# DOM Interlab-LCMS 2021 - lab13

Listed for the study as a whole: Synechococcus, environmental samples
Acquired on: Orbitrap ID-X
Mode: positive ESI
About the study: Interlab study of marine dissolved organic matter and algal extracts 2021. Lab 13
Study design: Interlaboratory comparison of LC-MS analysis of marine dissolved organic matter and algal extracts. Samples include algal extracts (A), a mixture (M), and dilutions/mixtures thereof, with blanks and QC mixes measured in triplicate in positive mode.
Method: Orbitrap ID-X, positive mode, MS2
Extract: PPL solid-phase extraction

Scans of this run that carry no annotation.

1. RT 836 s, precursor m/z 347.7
peaks = [(265.8, 6), (173.5, 14), (173.5, 36), (157.7, 5), (151.2, 64), (140.1, 5), (133.2, 12), (130.2, 8), (113.2, 6), (103.2, 11), (89.1, 100), (87.2, 8), (87.1, 5), (85.2, 64), (83.2, 5), (79.5, 5), (71.2, 97), (69.1, 11)]

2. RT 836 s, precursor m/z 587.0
peaks = [(587.0, 9), (508.8, 6), (373.6, 11), (371.6, 15), (323.6, 21), (310.6, 12), (309.5, 41), (291.5, 26), (277.5, 39), (229.4, 9), (212.3, 10), (211.3, 56), (203.3, 12), (173.5, 41), (156.2, 10), (155.2, 100), (133.2, 30), (132.0, 5), (123.2, 6), (113.9, 5), (89.1, 38), (81.1, 15)]

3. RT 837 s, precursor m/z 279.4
peaks = [(279.5, 2), (279.4, 100), (220.3, 2), (219.3, 37), (201.2, 11), (186.8, 1), (173.5, 2), (146.9, 1), (123.9, 1), (87.0, 1)]

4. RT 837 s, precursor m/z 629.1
peaks = [(614.1, 12), (613.1, 28), (558.7, 7), (544.1, 6), (416.7, 32), (415.7, 36), (409.2, 6), (344.5, 6), (221.4, 11), (189.7, 6), (178.3, 7), (177.3, 26), (173.5, 32), (166.8, 6), (134.2, 22), (133.2, 83), (130.2, 11), (91.5, 6), (90.2, 16), (89.1, 100), (87.1, 8), (85.2, 13)]

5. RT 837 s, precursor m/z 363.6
peaks = [(363.7, 5), (345.1, 2), (332.6, 5), (331.6, 30), (303.6, 11), (202.8, 2), (195.3, 9), (173.5, 11), (172.2, 2), (167.0, 2), (163.3, 2), (151.2, 100), (147.3, 2), (135.3, 3), (133.2, 14), (130.2, 5), (109.2, 4), (95.2, 3), (89.1, 58), (85.2, 4), (71.2, 6), (63.0, 2)]

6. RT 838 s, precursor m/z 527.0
peaks = [(527.0, 14), (510.9, 3), (509.9, 6), (488.8, 1), (438.8, 1), (328.5, 20), (327.5, 100), (283.5, 7), (239.4, 5), (221.4, 4), (195.3, 2), (183.4, 2), (178.3, 2), (177.3, 15), (173.5, 11), (134.2, 5), (133.2, 78), (130.2, 8), (104.0, 1), (90.2, 2), (89.1, 78), (81.2, 2)]

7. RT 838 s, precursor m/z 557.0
peaks = [(557.0, 22), (556.8, 4), (541.0, 5), (539.9, 4), (489.8, 4), (372.6, 26), (371.6, 88), (327.5, 6), (283.5, 5), (239.4, 5), (221.4, 4), (177.3, 25), (173.5, 14), (173.5, 6), (170.1, 3), (134.2, 8), (133.2, 82), (130.2, 4), (109.2, 4), (95.2, 4), (89.1, 100), (87.1, 5)]

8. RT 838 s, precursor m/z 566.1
peaks = [(566.1, 65), (566.0, 3), (565.9, 6), (333.9, 2), (328.7, 10), (327.7, 30), (311.6, 27), (310.6, 97), (309.6, 39), (300.6, 8), (299.6, 29), (283.6, 20), (282.6, 100), (281.6, 36), (231.2, 2), (215.9, 3), (173.5, 16), (135.2, 2), (123.2, 2), (116.2, 2), (109.2, 2), (85.5, 2)]

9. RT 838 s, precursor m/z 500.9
peaks = [(483.9, 21), (482.9, 54), (460.7, 17), (459.7, 39), (433.8, 10), (404.6, 28), (403.6, 95), (373.7, 7), (347.5, 31), (313.6, 27), (291.4, 14), (173.5, 41), (170.3, 100), (153.2, 17), (152.3, 14), (135.2, 12), (125.2, 16), (109.2, 12), (107.2, 12), (97.2, 10), (95.2, 12), (89.1, 12)]

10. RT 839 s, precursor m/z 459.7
peaks = [(459.8, 11), (459.8, 15), (459.7, 26), (429.7, 29), (419.7, 11), (404.6, 26), (403.6, 100), (379.7, 10), (364.7, 8), (351.6, 13), (347.5, 38), (329.6, 10), (319.6, 11), (291.4, 26), (249.4, 9), (203.3, 10), (189.3, 10), (173.5, 23), (173.5, 32), (109.2, 15), (83.2, 12), (81.2, 10)]

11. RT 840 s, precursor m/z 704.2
peaks = [(704.2, 9), (704.2, 15), (504.8, 11), (503.8, 7), (429.5, 39), (373.5, 7), (371.5, 31), (359.4, 24), (355.4, 100), (322.4, 9), (299.4, 63), (297.4, 6), (285.3, 18), (225.3, 16), (223.3, 48), (173.5, 14), (173.5, 19), (167.2, 6), (149.7, 6), (133.2, 20), (114.2, 14), (89.1, 17)]

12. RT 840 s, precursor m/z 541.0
peaks = [(541.1, 1), (541.0, 26), (524.9, 28), (523.9, 44), (479.9, 1), (329.6, 6), (328.5, 20), (327.5, 92), (285.6, 7), (283.5, 5), (239.4, 4), (221.4, 6), (177.3, 25), (173.5, 8), (147.2, 1), (134.2, 7), (133.2, 95), (130.2, 7), (90.2, 5), (89.1, 100), (85.2, 10), (71.2, 12)]

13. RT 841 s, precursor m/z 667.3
peaks = [(667.3, 100), (457.4, 4), (311.6, 12), (310.6, 15), (309.6, 79), (284.5, 17), (283.5, 90), (281.5, 4), (245.9, 3), (205.7, 3), (202.0, 4), (197.5, 3), (179.0, 3), (174.8, 3), (173.5, 31), (128.5, 3), (113.8, 3), (101.2, 3), (97.2, 4), (95.8, 4), (81.7, 3), (81.2, 3)]

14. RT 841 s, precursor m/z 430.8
peaks = [(430.7, 18), (382.7, 9), (381.7, 30), (368.7, 7), (367.6, 42), (363.7, 11), (350.6, 17), (349.6, 100), (331.6, 26), (321.6, 18), (313.6, 10), (311.6, 23), (229.4, 11), (173.5, 14), (135.3, 7), (127.2, 8), (123.2, 10), (121.2, 8), (115.2, 6), (109.2, 13), (95.2, 8), (67.1, 8)]

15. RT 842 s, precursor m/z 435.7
peaks = [(435.7, 100), (292.6, 5), (283.6, 5), (239.4, 17), (195.3, 8), (181.9, 5), (177.0, 4), (173.5, 30), (151.8, 5), (151.2, 6), (133.2, 34), (119.8, 5), (113.6, 5), (99.8, 5), (95.2, 5), (89.1, 48), (87.1, 17), (85.9, 4), (85.2, 7), (80.7, 5), (71.2, 14)]

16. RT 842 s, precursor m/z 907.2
peaks = [(841.3, 21), (840.3, 32), (760.1, 11), (588.4, 10), (434.6, 12), (431.5, 13), (429.5, 19), (359.8, 10), (359.4, 16), (356.4, 12), (355.4, 29), (335.2, 10), (300.7, 11), (284.7, 11), (271.6, 10), (253.2, 10), (245.2, 9), (240.3, 14), (239.3, 17), (225.3, 13), (173.5, 32), (173.5, 100)]

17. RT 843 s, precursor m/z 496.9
peaks = [(497.1, 1), (496.9, 9), (480.9, 16), (479.9, 1), (479.9, 41), (435.8, 1), (285.6, 5), (284.5, 12), (283.5, 82), (239.4, 5), (221.4, 3), (195.3, 5), (177.3, 24), (173.5, 5), (134.2, 4), (133.2, 72), (130.2, 9), (97.2, 3), (90.2, 3), (89.1, 100), (85.2, 8), (71.2, 10)]

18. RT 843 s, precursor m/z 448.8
peaks = [(448.8, 3), (448.8, 5), (431.8, 4), (430.8, 4), (407.7, 26), (361.7, 5), (277.4, 6), (259.4, 18), (245.4, 22), (232.4, 3), (230.4, 11), (229.4, 100), (215.3, 34), (203.3, 4), (194.0, 3), (189.3, 3), (173.5, 11), (143.2, 4), (125.2, 3), (111.2, 4), (89.1, 5), (83.2, 4)]

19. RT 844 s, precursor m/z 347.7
peaks = [(307.6, 10), (306.6, 61), (233.0, 3), (224.0, 3), (173.5, 11), (173.5, 6), (155.5, 4), (152.3, 4), (151.2, 49), (133.2, 19), (130.2, 6), (124.2, 6), (113.2, 8), (110.2, 14), (107.2, 5), (89.1, 100), (85.2, 23), (71.2, 29)]

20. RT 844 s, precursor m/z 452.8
peaks = [(452.8, 3), (452.8, 2), (436.8, 21), (435.8, 79), (391.7, 2), (329.6, 3), (285.6, 6), (240.4, 9), (239.4, 100), (195.3, 5), (177.3, 15), (173.5, 3), (151.2, 8), (134.2, 3), (133.2, 73), (130.2, 9), (97.2, 3), (90.2, 3), (89.1, 98), (85.2, 13), (71.2, 17)]

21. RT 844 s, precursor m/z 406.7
peaks = [(406.7, 100), (406.7, 4), (375.7, 7), (361.7, 11), (360.7, 68), (356.5, 3), (312.3, 4), (268.0, 3), (267.7, 4), (225.3, 3), (217.8, 4), (199.8, 3), (195.3, 5), (173.5, 8), (173.5, 15), (158.5, 4), (133.2, 3), (128.9, 3), (112.5, 3), (99.3, 3), (89.1, 6), (78.9, 3)]

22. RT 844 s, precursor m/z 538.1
peaks = [(538.1, 32), (537.9, 6), (300.6, 7), (299.6, 33), (283.6, 21), (282.6, 100), (281.6, 33), (173.5, 1), (146.8, 1)]

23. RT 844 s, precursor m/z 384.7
peaks = [(339.7, 27), (338.7, 100), (321.7, 2), (321.6, 21), (303.6, 12), (173.5, 7), (149.3, 7), (135.3, 8), (121.2, 6), (114.2, 7), (111.2, 8), (109.2, 7), (100.2, 7), (97.2, 17), (95.2, 10), (83.2, 15), (81.2, 10), (71.2, 6), (69.1, 15)]

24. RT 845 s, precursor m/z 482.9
peaks = [(482.9, 5), (482.8, 1), (466.8, 2), (465.8, 5), (429.8, 2), (284.5, 13), (283.5, 100), (239.4, 4), (195.3, 4), (178.3, 2), (177.3, 17), (173.5, 5), (151.2, 2), (134.2, 4), (133.2, 58), (130.2, 2), (109.2, 2), (90.2, 2), (89.1, 75), (87.1, 2), (85.2, 2)]

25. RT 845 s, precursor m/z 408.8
peaks = [(392.7, 19), (391.7, 80), (285.6, 4), (196.3, 7), (195.3, 100), (177.3, 12), (173.5, 4), (151.2, 7), (134.2, 2), (133.2, 52), (130.2, 10), (107.2, 7), (97.2, 2), (90.2, 3), (89.1, 100), (85.2, 12), (71.2, 20), (69.1, 2)]

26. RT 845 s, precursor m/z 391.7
peaks = [(391.7, 12), (391.7, 2), (359.6, 3), (325.4, 2), (195.3, 41), (183.9, 2), (177.3, 7), (173.5, 3), (173.5, 19), (155.0, 2), (151.2, 11), (149.2, 4), (133.2, 48), (130.2, 3), (111.2, 4), (107.2, 7), (90.2, 4), (89.1, 100), (87.1, 6), (85.2, 17), (83.2, 4), (71.2, 27)]

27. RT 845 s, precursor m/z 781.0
peaks = [(490.5, 18), (489.5, 18), (431.5, 14), (419.4, 37), (416.4, 22), (415.4, 44), (371.5, 29), (360.4, 26), (359.4, 100), (358.4, 25), (357.4, 53), (356.4, 20), (355.4, 49), (346.3, 12), (345.3, 25), (341.4, 13), (299.4, 39), (285.3, 30), (225.3, 13), (223.3, 53), (173.5, 16), (91.1, 12)]

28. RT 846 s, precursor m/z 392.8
peaks = [(392.8, 4), (392.7, 5), (361.6, 41), (356.7, 4), (353.3, 4), (352.5, 41), (347.7, 5), (333.6, 15), (311.4, 100), (305.6, 23), (227.4, 5), (196.3, 9), (195.3, 19), (173.5, 49), (151.2, 8), (143.1, 28), (133.2, 14), (90.2, 7), (89.1, 26), (87.1, 11), (71.2, 7), (69.1, 5)]

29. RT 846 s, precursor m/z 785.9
peaks = [(786.3, 17), (785.9, 100), (754.8, 17), (701.1, 20), (611.1, 15), (508.0, 14), (476.7, 16), (439.4, 14), (341.9, 15), (278.8, 14), (265.9, 16), (212.5, 12), (206.4, 13), (173.5, 89), (173.5, 29), (173.5, 15), (146.9, 16), (137.0, 11), (125.7, 11), (123.6, 10), (116.2, 12), (114.3, 9)]

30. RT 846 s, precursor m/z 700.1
peaks = [(700.1, 100), (700.1, 2), (700.0, 2), (700.0, 1), (498.8, 5), (497.8, 15), (444.6, 1), (443.6, 6), (313.6, 1), (225.3, 2), (173.5, 2), (97.1, 1), (85.1, 1)]
